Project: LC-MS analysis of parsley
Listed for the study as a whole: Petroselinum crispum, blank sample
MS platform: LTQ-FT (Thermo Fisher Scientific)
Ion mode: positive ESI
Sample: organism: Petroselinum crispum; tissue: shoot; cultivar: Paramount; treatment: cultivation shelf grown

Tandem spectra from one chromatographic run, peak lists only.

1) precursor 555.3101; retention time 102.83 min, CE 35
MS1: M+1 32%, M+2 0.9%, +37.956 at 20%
158.9765:4 161.0490:53 162.0877:5 245.0710:17 247.1395:6 253.1179:4 265.2477:4 321.2402:100 322.2444:28 323.1322:7 377.2540:15 393.3422:6 537.3644:8 538.4679:5

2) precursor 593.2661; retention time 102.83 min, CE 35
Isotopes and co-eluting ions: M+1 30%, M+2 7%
372.3157:3 403.4307:2 459.1804:10 491.3610:20 508.3580:3 519.3499:100 520.3831:17 532.3819:5 533.4131:9 534.3470:5 557.4521:3 574.5322:14 575.4604:28 576.5613:2

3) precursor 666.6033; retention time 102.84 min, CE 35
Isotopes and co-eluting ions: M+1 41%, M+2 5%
254.1599:12 317.2502:14 389.2856:42 399.4644:26 607.6259:53 608.5786:25 609.5333:26 621.5970:28 622.3200:15 623.4966:20 635.9380:21 640.5298:16 648.7419:89 649.6652:100

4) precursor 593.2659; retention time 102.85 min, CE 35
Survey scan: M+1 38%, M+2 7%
372.4431:6 459.2104:10 491.4457:16 508.3576:5 519.3638:100 520.4354:10 532.6165:4 533.4322:14 535.4758:3 547.2298:4 561.3228:3 565.3305:3 574.6869:14 575.5234:24

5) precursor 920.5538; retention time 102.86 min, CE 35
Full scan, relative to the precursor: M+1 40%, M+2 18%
550.4856:19 609.4575:53 623.5850:15 641.5301:21 785.6025:19 801.8287:16 859.4023:37 860.4081:41 861.1608:28 873.9427:16 885.5061:32 888.8521:32 901.5519:100 902.7090:38

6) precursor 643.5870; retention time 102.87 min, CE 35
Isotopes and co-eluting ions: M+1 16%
282.2473:11 415.2888:23 455.5349:21 513.5095:15 567.5647:22 569.3435:18 583.5052:28 585.5104:26 596.9111:20 599.4980:44 611.5679:10 624.5770:24 625.4999:100 626.3375:10

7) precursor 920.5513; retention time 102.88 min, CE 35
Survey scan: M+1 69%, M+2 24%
499.5903:27 581.4034:22 589.3381:19 641.3896:69 654.7524:23 656.6568:27 781.6404:20 819.5615:31 859.6912:62 885.5922:29 887.0800:25 887.8259:29 901.6870:100 902.7301:41

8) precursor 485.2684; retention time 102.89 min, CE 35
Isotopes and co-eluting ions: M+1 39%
161.0034:64 177.0531:6 217.1877:5 239.2220:5 253.0762:2 293.2394:2 295.3143:2 303.3156:2 321.2794:100 323.2983:2 335.2497:2 351.1746:4 467.4381:7 470.3726:3

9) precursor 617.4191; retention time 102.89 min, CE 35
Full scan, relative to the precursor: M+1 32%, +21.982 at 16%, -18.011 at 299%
373.3264:12 408.3537:18 465.0168:10 465.7006:23 466.6684:18 524.3727:24 529.5375:16 558.4703:18 559.4659:20 570.9133:20 571.7212:16 580.6779:12 598.6479:100 599.5793:90

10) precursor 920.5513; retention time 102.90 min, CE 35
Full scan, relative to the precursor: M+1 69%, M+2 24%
539.8814:2 557.5240:4 583.4490:2 587.5615:2 609.3558:2 703.2859:3 721.0574:5 721.6673:20 834.1423:2 860.6736:2 875.7359:2 885.4223:100 902.7311:6 903.7208:5

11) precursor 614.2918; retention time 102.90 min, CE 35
307.3827:15 425.1508:20 430.4122:12 443.2326:12 461.4916:15 521.6219:28 553.4801:14 555.0610:25 557.3531:12 567.7006:72 568.4908:24 581.4401:16 595.5654:100 596.6345:39

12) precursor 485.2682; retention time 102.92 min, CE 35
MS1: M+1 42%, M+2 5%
161.0739:63 177.0744:8 217.1595:2 239.1581:3 253.1632:4 265.2319:2 293.3511:1 303.2881:3 321.2979:100 323.3637:3 325.2860:3 335.2005:2 351.2498:3 467.4282:4

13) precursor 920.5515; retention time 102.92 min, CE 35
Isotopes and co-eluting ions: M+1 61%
557.6174:9 611.3968:4 625.6278:5 641.5694:4 642.4123:5 720.9523:10 721.6365:39 757.8875:4 769.7200:4 860.8830:5 877.7504:6 884.7566:12 885.5420:100 903.3620:18

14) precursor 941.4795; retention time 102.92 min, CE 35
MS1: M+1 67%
317.1187:3 587.4789:2 609.7647:2 753.5356:2 777.4476:100 778.2179:2 790.4960:3 881.7745:3 883.9183:6 895.8220:4 906.0500:3 922.0961:2 922.8233:9 923.9085:7

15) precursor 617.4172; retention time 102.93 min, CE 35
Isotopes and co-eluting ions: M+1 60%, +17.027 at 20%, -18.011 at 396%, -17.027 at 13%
429.3391:11 465.3878:17 466.4014:20 503.4784:13 523.5326:11 556.5101:18 557.3857:16 558.4741:12 559.5526:28 571.6152:17 580.5262:14 598.4889:100 599.4944:59 600.6140:13

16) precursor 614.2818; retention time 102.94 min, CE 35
325.2023:10 379.6944:10 425.4720:10 483.3327:12 521.5595:25 553.4804:13 555.5936:13 557.6077:18 567.5646:56 571.5891:10 578.7554:13 585.7138:12 595.4634:100 596.6035:32

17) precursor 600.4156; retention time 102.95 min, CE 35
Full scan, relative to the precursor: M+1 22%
209.1100:11 221.1615:40 233.1477:11 287.3526:11 299.3136:11 311.3264:10 365.3158:13 391.3231:16 419.3105:13 431.3381:16 507.4342:66 508.5239:16 581.4970:100 582.5374:51

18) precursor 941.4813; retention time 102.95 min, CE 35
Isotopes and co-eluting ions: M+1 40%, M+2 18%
374.4084:1 615.4264:2 669.3613:2 685.7929:2 746.7480:2 777.4995:100 807.4540:2 883.7428:4 894.6440:3 895.7950:2 897.3183:2 905.6380:3 922.6816:7 924.0211:6

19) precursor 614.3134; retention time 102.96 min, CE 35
307.2014:15 311.2315:15 411.3546:24 509.5134:19 525.4989:19 553.4483:53 555.2287:53 557.5547:13 566.4218:13 567.6317:42 568.6260:26 569.4875:22 595.5518:100 596.5618:44

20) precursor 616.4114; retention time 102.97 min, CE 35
377.1412:11 393.4301:8 463.4460:9 465.4519:38 509.4307:8 523.4285:32 557.5040:30 558.5218:15 569.4127:12 579.5008:14 587.6130:11 597.4603:100 598.4932:33 599.4918:8

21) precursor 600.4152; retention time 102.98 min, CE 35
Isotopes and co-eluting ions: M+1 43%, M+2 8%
181.1207:18 209.0963:15 221.1891:49 285.2475:15 299.2458:19 391.2679:17 419.3594:24 431.3636:17 507.4361:60 508.4992:25 543.4566:14 563.5314:21 581.4699:100 582.4993:75

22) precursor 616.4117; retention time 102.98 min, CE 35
221.2115:9 389.3734:11 463.4105:16 465.5027:33 522.7458:10 523.5120:39 555.5214:10 557.5255:28 558.3994:11 571.5219:13 579.6651:9 597.4873:100 598.5248:29 599.7755:9

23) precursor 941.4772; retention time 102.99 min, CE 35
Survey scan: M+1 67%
701.4033:2 763.6002:2 777.4885:100 778.5641:44 789.5927:2 841.6763:3 868.6809:2 883.7957:2 885.2841:2 895.8950:3 897.6099:4 898.7331:2 923.8277:9 924.7657:3

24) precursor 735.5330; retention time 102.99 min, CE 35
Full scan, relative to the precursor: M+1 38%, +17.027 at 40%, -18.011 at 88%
394.4396:24 449.4539:15 455.2283:14 461.2353:17 483.5538:16 545.5617:29 549.2443:15 569.3859:17 571.6863:23 601.5125:100 603.4686:14 635.7529:22 699.6548:22 717.5912:99

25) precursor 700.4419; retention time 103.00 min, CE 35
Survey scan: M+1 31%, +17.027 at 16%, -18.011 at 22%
333.3557:29 349.1119:22 389.0485:60 390.3656:29 499.4357:24 515.5975:21 573.4163:23 600.6039:34 626.3997:22 641.3592:100 642.7640:53 655.6340:29 681.6460:81 682.8103:44

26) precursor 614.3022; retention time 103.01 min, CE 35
276.9792:21 309.2519:19 511.4605:20 526.9782:21 528.2075:23 553.3920:19 554.5031:27 555.3670:38 567.5604:69 568.6356:37 577.4187:39 581.5703:45 595.5080:100 596.5778:84

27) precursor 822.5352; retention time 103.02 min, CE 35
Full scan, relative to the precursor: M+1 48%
491.4068:13 495.3607:100 496.7375:29 527.2736:14 534.4220:16 549.5633:27 550.3787:12 637.7590:12 709.8950:14 748.8093:12 776.1326:18 778.7079:28 803.9019:22 805.0178:22

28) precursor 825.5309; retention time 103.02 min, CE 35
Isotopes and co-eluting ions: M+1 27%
512.3375:29 515.3242:44 531.2785:27 559.3569:41 653.4800:34 681.5145:34 694.5594:29 699.5530:48 767.7931:26 780.6852:28 781.8430:40 797.7496:26 806.5938:100 807.8868:80

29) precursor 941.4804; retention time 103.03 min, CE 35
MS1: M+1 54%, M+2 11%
595.4298:3 613.2932:2 759.8254:1 777.5291:100 778.6249:30 785.8413:2 807.6635:2 867.8066:4 881.6081:3 883.8248:2 884.9068:2 895.6694:2 923.6179:7 924.5225:2

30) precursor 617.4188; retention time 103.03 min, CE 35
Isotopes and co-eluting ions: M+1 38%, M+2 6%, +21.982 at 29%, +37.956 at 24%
197.0876:8 207.1858:7 221.1538:18 222.2169:8 315.3489:9 327.3076:12 431.3875:8 445.1932:10 524.7737:9 525.4761:19 559.6397:16 581.5134:13 599.5067:100 600.5084:73

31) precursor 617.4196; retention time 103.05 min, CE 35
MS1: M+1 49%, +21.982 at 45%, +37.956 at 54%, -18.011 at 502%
305.3148:8 311.3136:7 313.3734:8 459.3052:7 463.2919:9 525.5146:18 545.1072:9 558.9241:9 559.6043:33 560.4721:8 575.5994:7 581.5711:13 599.5215:99 600.5905:100

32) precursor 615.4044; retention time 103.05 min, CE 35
221.2822:10 237.1727:10 307.3387:10 359.1727:10 463.3766:8 465.3953:35 523.3792:29 554.3824:7 557.5359:21 569.5394:7 583.4809:8 596.4263:25 597.5701:100 598.5953:15

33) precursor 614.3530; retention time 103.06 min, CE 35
307.3170:17 335.2313:12 445.4529:12 509.6089:16 510.8956:15 555.4001:19 567.5980:67 568.5836:12 569.3699:10 570.5795:13 582.4453:20 585.6409:13 595.4952:100 596.5954:35

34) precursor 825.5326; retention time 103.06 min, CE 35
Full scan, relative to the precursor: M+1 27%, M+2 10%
529.4151:44 547.5828:61 569.2139:44 607.3050:62 641.7361:46 653.4698:48 667.1133:43 761.5826:44 765.0995:59 766.5812:95 767.6596:59 789.3427:43 806.7482:100 807.7098:90

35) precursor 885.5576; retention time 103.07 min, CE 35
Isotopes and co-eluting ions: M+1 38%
517.3110:3 533.4603:54 557.4755:6 561.4078:3 592.3743:19 593.4706:100 685.7242:3 721.6000:55 759.4799:3 809.8466:3 813.9117:3 825.4560:4 853.6780:4 867.4882:65

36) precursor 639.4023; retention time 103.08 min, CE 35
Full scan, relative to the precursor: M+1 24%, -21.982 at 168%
383.3699:3 441.3858:4 475.3541:7 489.4749:7 533.4125:11 547.3845:19 560.4807:2 561.4366:2 579.5596:2 581.4736:100 606.4238:3 607.3254:4 620.6940:4 621.5342:17

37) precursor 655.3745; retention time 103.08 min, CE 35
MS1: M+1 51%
321.3227:3 375.3948:3 384.4032:5 389.4145:4 425.1946:3 491.4600:4 505.4371:3 549.2791:22 563.4258:25 595.5848:6 597.4633:100 623.4974:6 636.4701:27 637.5600:19

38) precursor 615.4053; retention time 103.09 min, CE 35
221.1743:16 249.1991:5 251.1394:6 387.3189:6 389.3060:11 407.4013:10 428.9908:6 505.3658:10 509.4812:7 523.4798:62 539.4504:5 541.3810:8 557.3574:11 597.3853:100

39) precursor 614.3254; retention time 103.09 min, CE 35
393.3035:13 521.4262:10 524.4247:9 525.4715:14 527.9418:9 553.2224:9 555.3619:11 558.4467:9 567.5744:65 568.2720:16 569.8479:11 585.8243:23 595.4927:100 596.6824:43

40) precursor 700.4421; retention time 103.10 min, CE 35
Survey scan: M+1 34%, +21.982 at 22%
315.1024:31 389.3454:59 430.6568:24 447.6636:25 557.4053:21 573.6801:30 623.6544:22 639.4041:49 641.5895:38 642.7581:30 670.2554:31 681.5966:100 682.7186:83 683.6116:45

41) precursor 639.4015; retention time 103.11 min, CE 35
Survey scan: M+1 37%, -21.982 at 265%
383.2980:3 441.4258:4 475.4031:6 489.4010:6 533.4086:12 547.4512:20 581.4824:100 606.4893:2 607.4179:2 620.7296:1 621.4507:8

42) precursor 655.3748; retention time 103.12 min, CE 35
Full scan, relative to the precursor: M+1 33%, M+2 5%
389.3583:4 491.4567:4 505.4526:3 549.3359:30 563.3198:45 591.2392:4 595.5550:3 596.7690:7 597.4117:100 600.8138:3 609.2397:5 623.3445:8 636.5355:12 637.5174:25

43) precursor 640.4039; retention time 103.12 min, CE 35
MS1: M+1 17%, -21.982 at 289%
383.2584:3 441.3067:4 475.3667:5 476.4893:3 489.4298:6 490.5048:2 533.4342:14 534.3853:4 547.4116:21 548.4785:8 581.4863:100 582.4767:41 621.4211:7 622.4744:4

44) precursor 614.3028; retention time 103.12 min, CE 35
307.0823:20 379.2439:19 451.2586:17 465.2966:23 500.3248:20 553.2720:34 554.2121:17 555.4063:35 567.5535:75 568.5366:24 569.4736:31 585.3694:16 595.5153:100 596.7007:30

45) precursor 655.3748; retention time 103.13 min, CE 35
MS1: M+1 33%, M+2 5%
351.3720:3 457.3493:4 491.3495:6 505.3961:5 549.3802:28 550.4649:8 563.3741:36 564.4661:12 597.4305:100 598.4322:32 606.0898:2 623.3975:4 637.4783:14 638.4913:4

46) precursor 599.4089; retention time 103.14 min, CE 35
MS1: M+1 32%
221.1044:46 222.1238:28 223.0965:14 299.3385:15 300.2640:13 365.4349:14 391.3972:18 392.3416:29 420.3892:30 432.3694:27 508.4896:32 544.4117:32 582.4915:100 583.4081:21

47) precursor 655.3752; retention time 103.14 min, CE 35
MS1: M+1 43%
327.2347:2 351.3966:4 457.3270:4 491.3303:4 549.3446:28 550.3153:5 563.3658:40 564.4965:10 595.5060:2 597.4122:100 598.5084:39 620.5876:2 637.3900:12 638.3770:4

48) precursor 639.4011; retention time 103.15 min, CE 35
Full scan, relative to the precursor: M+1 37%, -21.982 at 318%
383.2377:2 441.3574:5 475.4103:6 476.4432:2 489.4056:5 490.4706:2 533.4461:13 534.4324:3 547.4477:21 548.5600:9 581.4944:100 582.4764:41 621.4589:3 622.3795:2

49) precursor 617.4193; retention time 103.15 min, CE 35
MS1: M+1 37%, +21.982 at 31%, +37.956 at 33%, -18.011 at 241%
221.1768:5 222.2436:6 307.2834:5 431.2573:6 432.4350:5 526.4454:13 544.3552:5 545.5020:4 558.9355:5 560.5751:10 561.5402:14 582.5630:15 600.4994:100 601.5557:24

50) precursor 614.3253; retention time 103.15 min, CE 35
320.2159:10 334.1951:9 535.5755:17 553.7792:10 556.7993:15 567.6844:52 568.6370:37 569.4559:24 570.4670:13 581.0129:10 585.5268:13 595.5748:33 596.5258:100 597.4234:13

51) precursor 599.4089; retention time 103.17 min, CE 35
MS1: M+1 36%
221.0768:62 222.1916:38 366.3729:19 388.3196:21 391.2613:19 392.3293:32 419.4647:16 420.3595:46 432.3488:27 508.3847:27 544.3389:24 564.5427:16 582.4874:100 583.5167:35

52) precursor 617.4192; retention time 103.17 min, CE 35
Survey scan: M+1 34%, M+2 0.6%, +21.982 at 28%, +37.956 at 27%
221.1199:9 222.1670:4 301.3195:6 392.2155:11 432.4194:5 526.4493:7 544.6702:6 558.4254:5 559.8665:6 560.5922:17 561.3180:6 582.5056:10 600.5123:100 601.4764:21

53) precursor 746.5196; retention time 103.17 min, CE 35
409.3984:38 411.8602:48 438.6807:38 464.8250:45 493.3179:40 608.6898:42 611.5272:73 613.3341:40 685.7346:39 686.6424:39 688.7559:57 699.6358:44 727.6400:79 728.5534:100

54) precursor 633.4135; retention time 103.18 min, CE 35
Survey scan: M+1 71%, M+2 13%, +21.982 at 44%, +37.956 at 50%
220.9651:14 237.2576:14 313.2217:11 369.3276:15 419.2530:15 437.4637:31 504.4274:17 526.6051:13 574.4352:18 575.4624:14 590.7614:16 596.2540:12 614.4517:65 615.6196:100

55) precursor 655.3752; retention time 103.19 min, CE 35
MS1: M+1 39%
492.3688:2 506.4180:2 549.4997:11 550.4230:22 551.4166:4 563.5176:9 564.4194:35 565.4291:9 597.3213:18 598.3800:100 599.4968:17 612.9362:2 638.6190:10 639.5003:1

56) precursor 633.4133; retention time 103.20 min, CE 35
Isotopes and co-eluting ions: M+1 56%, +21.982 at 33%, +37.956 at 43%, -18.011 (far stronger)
329.2040:16 353.4035:13 461.4028:26 471.0652:23 528.9020:16 530.4839:14 540.3875:19 556.6646:13 573.6198:11 575.0775:37 588.5536:12 591.6373:12 614.4741:82 615.6156:100

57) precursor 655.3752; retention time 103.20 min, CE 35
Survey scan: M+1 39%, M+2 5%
459.4133:2 492.3896:2 505.3059:2 549.5585:5 550.4454:20 551.4261:6 564.2548:41 565.3918:10 574.7283:2 597.4662:12 598.4152:100 599.4036:38 638.4984:4 639.3065:7

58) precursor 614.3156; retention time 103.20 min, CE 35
221.0756:16 302.9142:21 430.5118:21 441.1742:23 477.0102:16 509.4387:15 553.4445:25 555.6644:15 567.6768:75 568.4748:27 569.4277:18 585.5212:32 595.4211:100 596.4423:70

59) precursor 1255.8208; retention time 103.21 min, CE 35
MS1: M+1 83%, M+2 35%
659.8107:42 706.8027:42 767.4741:26 823.6828:47 927.8640:56 930.8998:23 1001.8119:40 1019.9316:31 1070.6483:22 1091.4762:100 1165.5565:59 1198.4165:39 1209.3773:43 1223.9648:37

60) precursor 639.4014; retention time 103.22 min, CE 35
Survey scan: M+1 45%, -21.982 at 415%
442.3829:3 475.4247:2 476.3755:4 489.4814:2 490.3615:4 533.6025:4 534.4735:13 547.4941:4 548.4593:20 549.3827:4 581.6713:13 582.5321:100 583.5069:20 622.4566:3
